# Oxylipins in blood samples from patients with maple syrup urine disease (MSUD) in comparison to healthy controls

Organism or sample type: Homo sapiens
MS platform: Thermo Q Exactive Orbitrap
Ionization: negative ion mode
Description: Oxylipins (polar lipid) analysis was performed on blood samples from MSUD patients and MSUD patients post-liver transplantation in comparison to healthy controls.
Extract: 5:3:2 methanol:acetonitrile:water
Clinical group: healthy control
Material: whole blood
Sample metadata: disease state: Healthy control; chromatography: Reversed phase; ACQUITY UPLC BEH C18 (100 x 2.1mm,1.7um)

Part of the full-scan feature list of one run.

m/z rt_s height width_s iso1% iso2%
303.233 247 1.0e5 2 - -
430.318 247 1.0e5 3 - -
536.321 248 4.1e5 3 32 -
451.247 248 3.9e5 3 22 -
477.323 248 1.7e5 3 31 -
325.239 248 1.6e5 3 27 -
584.261 248 1.4e5 3 32 -
337.200 248 1.3e5 4 - -
188.092 248 1.2e5 3 - -
422.328 248 9.3e4 2 - -
466.258 248 9.0e4 3 - -
267.197 248 4.4e5 5 18 -
257.176 248 1.9e5 3 - -
144.102 248 1.8e5 2 - -
234.064 248 1.8e5 27 25 -
424.344 248 1.3e5 2 30 -
449.231 248 1.1e5 6 - -
576.376 248 1.0e5 3 46 -
458.305 248 9.5e4 2 - -
277.145 248 6.8e5 3 19 -
608.302 248 2.9e5 3 35 -
169.122 248 1.1e5 3 - -
429.301 249 5.6e5 3 28 -
475.307 249 4.8e5 3 36 -
281.212 249 1.8e5 3 20 -
479.338 249 1.3e5 5 29 -
497.289 249 1.0e5 3 - -
540.295 249 1.3e5 3 26 -
394.237 249 1.2e5 2 28 -
293.180 249 1.1e5 3 - -
506.990 250 4.2e5 2 12 -
283.138 250 3.3e5 5 15 -
442.994 250 2.3e5 2 - -
392.977 250 1.7e5 2 - -
307.192 250 1.7e5 3 18 -
487.328 250 1.4e5 2 25 -
380.221 250 1.1e5 2 - -
502.295 250 9.6e4 3 - -
251.165 250 3.2e5 3 18 -
313.182 250 1.2e5 3 - -
431.317 251 2.5e5 3 34 -
647.316 251 9.8e4 4 37 -
327.254 251 9.7e4 3 - -
444.214 252 3.4e5 3 19 -
504.310 252 2.0e5 5 - -
356.263 252 9.2e4 3 - -
363.255 253 6.8e5 10 23 -
482.289 253 2.4e5 2 22 -
648.389 253 1.1e5 4 36 -
507.224 254 4.8e5 3 31 -
540.295 254 1.7e5 3 24 -
243.197 254 1.4e5 3 - -
554.310 254 9.5e4 3 - -
319.228 254 6.5e5 3 22 -
183.138 254 2.6e5 3 12 -
586.316 255 1.3e5 3 32 -
385.260 255 1.1e5 3 - -
248.960 255 9.7e4 53 - -
566.311 255 9.1e4 12 - -
339.216 256 9.7e4 9 - -
239.126 256 1.7e5 2 - -
215.165 256 1.6e5 3 - -
341.212 256 1.6e5 3 - -
520.305 256 1.3e5 3 29 -
544.305 256 8.4e5 3 30 6
542.289 256 3.5e5 3 28 -
333.206 256 1.9e5 3 21 -
479.284 256 1.9e5 3 28 -
279.181 256 1.4e5 2 - -
237.149 256 1.2e5 3 - -
466.258 257 1.6e5 5 23 -
229.181 257 1.4e5 6 - -
431.140 257 1.1e5 3 - -
580.287 257 9.5e4 3 - -
299.223 257 4.1e5 3 17 -
195.138 257 3.7e5 3 13 -
207.175 257 3.5e5 3 15 -
251.165 257 2.9e5 3 19 -
241.574 257 2.0e5 27 - -
265.181 257 1.2e5 3 - -
301.239 257 3.0e5 3 20 -
323.222 257 2.1e5 4 17 -
580.308 257 1.5e5 3 27 -
502.292 257 1.1e5 3 - -
574.292 257 1.0e5 3 28 -
558.313 257 8.9e4 3 - -
363.216 258 6.1e5 6 18 -
144.102 258 5.0e5 3 9 -
400.343 258 3.9e5 3 24 -
188.092 258 3.8e5 3 - -
415.318 258 3.5e5 3 26 -
552.376 258 2.9e5 3 27 -
694.563 258 2.1e5 3 43 -
398.328 258 1.9e5 3 28 -
434.304 258 1.7e5 3 33 38
364.227 259 6.1e5 3 - -
307.228 259 2.5e5 6 21 -
540.295 259 2.4e5 3 25 -
277.181 259 2.2e5 5 22 -
241.072 259 7.7e5 26 6 -
586.315 259 7.6e5 3 33 6
158.977 260 5.6e5 28 - -
333.135 260 1.4e5 2 - -
385.200 260 1.0e5 3 - -
453.322 260 4.3e5 3 35 -
283.228 260 3.4e5 7 17 -
365.270 260 1.3e5 7 25 -
562.315 261 5.3e5 5 28 -
387.215 261 3.0e5 2 24 -
750.364 261 1.1e5 3 48 -
424.247 261 4.5e5 2 23 -
365.140 261 3.2e5 7 19 -
301.217 261 3.1e5 3 23 -
241.181 261 2.3e5 5 17 -
277.217 261 1.2e5 3 - -
460.320 261 2.9e5 2 - -
720.579 261 2.0e5 2 45 -
722.504 261 9.8e4 2 69 -
744.579 261 9.8e4 1 - -
144.102 262 4.7e5 3 7 -
578.391 262 3.7e5 2 31 -
188.092 262 3.7e5 2 - -
426.359 262 3.6e5 3 29 -
424.343 262 2.8e5 3 26 -
183.011 262 1.7e5 6 - -
600.307 262 1.0e5 3 - -
584.329 262 9.4e4 3 54 -
327.254 262 4.9e5 5 20 -
606.324 262 1.6e5 3 33 -
349.237 262 1.5e5 3 26 -
270.208 262 1.2e5 2 - -
506.325 262 1.1e5 4 37 -
528.307 262 9.1e4 3 - -
722.594 262 9.1e4 5 47 -
481.354 262 2.1e5 4 32 -
596.335 262 2.1e5 2 35 -
361.200 262 1.6e5 3 - -
285.244 262 1.1e5 5 - -
566.250 263 1.4e5 2 39 -
343.228 263 8.2e5 3 28 -
165.040 263 6.4e5 2 - -
580.287 263 6.1e5 2 25 -
452.278 263 4.5e5 2 25 -
502.271 263 3.4e5 3 25 36
538.280 263 2.5e5 3 25 -
149.008 263 1.4e5 2 - -
247.072 263 1.3e5 24 - -
648.275 263 1.0e5 2 - -
346.247 263 9.6e4 3 - -
764.454 263 9.4e4 2 - -
394.236 264 1.6e5 2 - -
544.306 264 6.8e5 6 30 -
207.138 264 5.9e5 3 16 -
221.154 264 1.4e5 6 - -
764.545 264 1.0e5 3 44 -
183.138 264 9.9e4 2 - -
474.263 264 3.1e5 5 27 -
560.301 264 1.2e5 4 33 -
540.294 265 3.7e5 3 27 -
333.220 265 1.5e5 3 19 -
453.322 265 5.2e5 3 30 -
250.145 265 2.3e5 3 20 -
433.219 265 1.9e5 4 25 -
373.045 265 1.6e5 3 23 -
427.202 265 1.1e5 4 - -
399.275 266 1.6e5 3 22 -
233.154 266 1.1e5 3 - -
277.185 266 9.9e4 9 - -
492.235 267 2.5e5 3 21 -
211.170 267 9.7e4 4 - -
612.331 267 3.7e5 3 36 -
476.979 267 3.5e5 3 11 -
387.215 267 3.0e5 4 24 -
392.977 268 2.1e5 3 - -
468.237 268 1.3e5 3 23 -
456.973 268 1.1e5 3 - -
321.244 268 5.5e5 8 21 -
468.273 268 2.6e5 3 20 -
606.303 269 3.5e5 4 27 -
197.154 269 1.8e5 6 - -
313.239 269 6.1e5 3 21 -
478.294 269 2.5e5 4 30 -
528.286 269 1.9e5 4 30 34
452.279 270 7.2e5 3 24 6
269.212 270 5.6e5 3 - -
656.319 270 2.7e5 3 35 -
497.167 270 2.1e5 15 - -
578.302 270 1.9e5 2 28 26
570.322 270 8.9e4 7 - -
345.244 271 3.9e5 11 - -
786.493 271 2.1e5 13 - -
277.145 271 3.9e5 3 19 -
116.920 271 1.5e5 214 - -
632.318 272 7.3e5 2 29 7
554.302 272 5.2e5 2 33 29
504.310 272 3.1e5 2 26 -
680.318 272 1.9e5 2 38 -
602.302 272 1.2e5 2 37 32
616.296 272 1.2e5 2 - -
229.181 272 1.2e5 3 - -
321.174 272 9.9e4 4 - -
540.294 272 3.8e5 3 29 -
323.169 272 3.0e5 15 - -
700.306 272 1.1e5 3 - -
341.270 272 1.1e5 3 - -
185.154 272 2.8e5 3 - -
720.332 272 1.6e5 3 44 -
518.250 273 1.7e5 3 25 -
249.083 273 1.4e5 29 - -
617.477 274 9.5e4 2 - -
676.493 274 4.2e5 2 41 -
249.078 274 3.2e5 30 32 -
333.220 274 2.6e5 3 17 31
698.475 274 2.4e5 2 44 -
595.495 274 2.3e5 2 31 -
343.249 274 2.3e5 3 - -
433.218 274 1.9e5 3 - -
779.473 274 1.5e5 2 44 -
325.238 274 1.4e5 11 - -
508.199 274 1.4e5 2 - -
405.286 274 1.3e5 3 - -
492.222 274 1.2e5 3 - -
427.201 274 1.1e5 3 - -
108.995 274 1.0e5 3 - -
787.498 274 9.7e4 11 - -
436.200 274 9.7e4 3 - -
757.490 274 8.4e5 2 44 13
514.217 274 1.9e5 3 29 -
523.310 274 1.8e5 3 39 -
593.479 274 1.2e5 2 - -
632.357 275 1.4e5 3 - -
305.176 275 9.2e4 8 - -
363.215 275 3.2e5 3 - -
493.336 275 2.4e5 13 - -
403.270 275 2.1e5 3 23 -
303.233 275 1.7e5 3 25 -
690.418 275 1.6e5 3 29 -
674.477 275 1.2e5 2 - -
477.322 275 1.1e5 6 38 -
578.302 275 7.8e5 3 30 34
656.318 275 7.8e5 3 34 9
243.196 275 5.3e5 3 14 -
716.359 275 5.2e5 3 49 13
528.309 275 5.0e5 3 32 -
408.252 275 4.6e5 3 28 -
640.294 275 1.7e5 2 28 -
331.204 275 1.4e5 3 - -
202.939 275 1.3e5 97 - -
614.347 275 1.2e5 2 - -
519.746 275 1.2e5 3 59 -
792.431 275 1.1e5 3 - -
660.259 275 1.0e5 3 - -
101.932 275 9.5e4 60 - -
341.234 275 9.0e4 3 - -
468.273 276 2.3e5 3 25 -
724.306 276 1.2e5 3 - -
498.320 276 9.4e4 2 - -
269.212 276 4.5e5 3 22 -
379.156 276 4.4e5 3 18 -
592.266 276 3.9e5 3 33 -
183.012 276 3.8e5 7 - -
768.431 276 3.6e5 3 39 8
438.263 276 3.4e5 3 24 -
494.289 276 9.3e4 3 - -
484.305 277 4.6e5 3 - -
619.289 277 4.2e5 3 37 -
271.228 277 2.3e5 3 20 -
439.343 277 1.7e5 3 27 -
766.414 277 1.1e5 8 - -
553.326 278 5.5e5 3 26 -
507.320 278 3.8e5 3 28 -
205.159 278 2.3e5 3 20 -
678.310 278 2.3e5 3 34 -
485.308 278 1.2e5 3 - -
622.290 278 1.1e5 3 - -
767.415 278 1.0e5 3 - -
345.244 278 7.4e5 2 24 -
616.294 278 3.1e5 3 30 17
507.746 278 2.8e5 2 57 -
640.313 278 2.6e5 2 33 -
279.233 278 2.5e5 3 15 -
700.306 278 2.4e5 3 31 -
520.268 278 2.3e5 3 28 -
608.357 278 1.9e5 3 44 -
466.294 278 1.7e5 3 36 -
363.254 278 1.7e5 4 25 -
452.279 278 1.6e5 3 - -
594.303 278 1.5e5 3 - -
516.286 278 1.5e5 2 - -
694.289 278 1.5e5 3 - -
141.084 278 1.1e5 3 - -
275.169 278 1.0e5 6 - -
201.940 278 9.8e4 122 - -
257.212 278 9.7e4 3 - -
337.206 278 9.2e4 4 - -
538.279 279 2.0e5 3 30 -
595.288 279 1.4e5 3 - -
525.330 279 9.4e4 2 - -
319.228 279 8.2e5 3 22 -
408.252 279 4.6e5 3 21 -
528.273 279 2.6e5 3 32 -
303.233 279 2.5e5 2 22 -
630.236 279 1.6e5 3 35 -
437.327 279 1.4e5 5 29 -
125.070 279 1.4e5 3 - -
614.259 279 1.3e5 3 46 -
558.237 279 1.1e5 3 - -
675.347 279 1.0e5 5 53 -
636.256 280 2.6e5 4 30 -
656.022 280 1.7e5 3 - -
598.251 280 1.4e5 3 37 -
600.204 280 1.3e5 3 42 -
614.346 280 5.9e5 3 36 10
489.359 280 5.1e5 3 34 -
540.294 280 2.6e5 3 - -
311.259 280 1.7e5 5 23 -
529.305 280 1.3e5 2 - -
317.212 281 8.4e5 3 23 -
321.244 281 4.6e5 5 24 -
441.253 281 4.0e5 3 23 -
339.254 281 2.9e5 5 22 -
410.268 281 2.1e5 3 25 -
485.279 281 2.1e5 3 27 -
223.170 281 1.5e5 3 - -
381.205 282 1.7e5 3 20 -
566.250 282 1.7e5 3 34 -
750.419 282 1.6e5 9 - -
736.405 282 1.6e5 6 - -
428.375 282 1.2e5 2 - -
351.254 282 1.1e5 9 - -
329.270 282 9.7e4 2 - -
321.211 282 9.2e4 3 - -
724.404 282 8.9e4 9 - -
590.347 282 5.8e5 2 31 -
327.254 282 1.8e5 3 - -
435.312 282 1.4e5 3 30 -
144.102 282 1.3e5 3 - -
612.254 282 1.3e5 2 - -
748.404 282 1.1e5 6 - -
696.373 282 9.4e4 4 36 -
343.228 282 9.4e4 3 - -
283.228 282 3.2e5 6 16 -
540.352 282 2.2e5 3 35 -
698.389 282 1.9e5 4 39 16
710.389 282 1.5e5 4 45 -
510.320 282 1.5e5 5 28 -
666.396 282 1.2e5 5 28 -
687.277 282 9.1e4 3 - -
479.301 283 1.4e5 3 - -
676.383 283 1.2e5 4 47 -
740.436 283 1.1e5 3 - -
794.446 283 1.0e5 7 46 -
506.249 283 1.0e5 4 40 -
494.289 283 9.8e4 5 - -
761.522 283 9.3e4 2 37 -
448.245 284 6.9e5 3 22 -
269.212 284 6.3e5 5 17 -
450.263 284 3.4e5 4 25 -
552.331 284 3.0e5 3 27 -
528.273 284 3.0e5 3 30 -
454.294 284 2.9e5 3 24 -
341.212 284 1.9e5 3 29 -
662.368 284 1.8e5 5 35 -
684.373 284 1.4e5 4 37 -
482.253 284 1.1e5 3 - -
392.257 284 4.7e5 3 22 -
271.228 284 3.2e5 3 15 -
722.387 284 1.6e5 3 30 -
452.279 284 1.3e5 3 - -
555.273 285 1.2e5 3 - -
650.368 285 4.5e5 3 33 -
235.170 285 3.6e5 3 20 -
594.282 285 3.4e5 3 - -
538.315 285 2.0e5 3 25 -
704.378 285 1.4e5 6 32 -
694.394 285 6.9e5 3 38 17
636.352 285 3.9e5 3 40 -
284.223 285 1.6e5 3 - -
762.420 285 1.6e5 8 49 -
668.378 285 1.5e5 4 - -
788.436 285 1.4e5 3 40 -
505.354 285 1.4e5 3 40 -
552.273 285 1.3e5 3 - -
754.452 285 1.1e5 3 58 -
259.191 285 1.1e5 3 - -
732.371 285 1.1e5 3 - -
776.436 286 1.2e5 4 41 -
678.363 286 1.0e5 11 - -
447.312 286 9.2e4 4 - -
744.410 286 9.8e4 4 37 -
255.233 287 4.8e5 3 18 -
339.291 287 2.4e5 2 22 -
676.306 287 2.2e5 3 28 -
495.746 287 2.0e5 3 45 -
794.592 287 9.9e4 2 - -
502.295 287 3.5e5 3 - -
345.211 287 3.2e5 7 23 -
554.289 287 2.8e5 3 32 -
592.296 287 2.5e5 3 29 -
461.328 287 1.6e5 8 - -
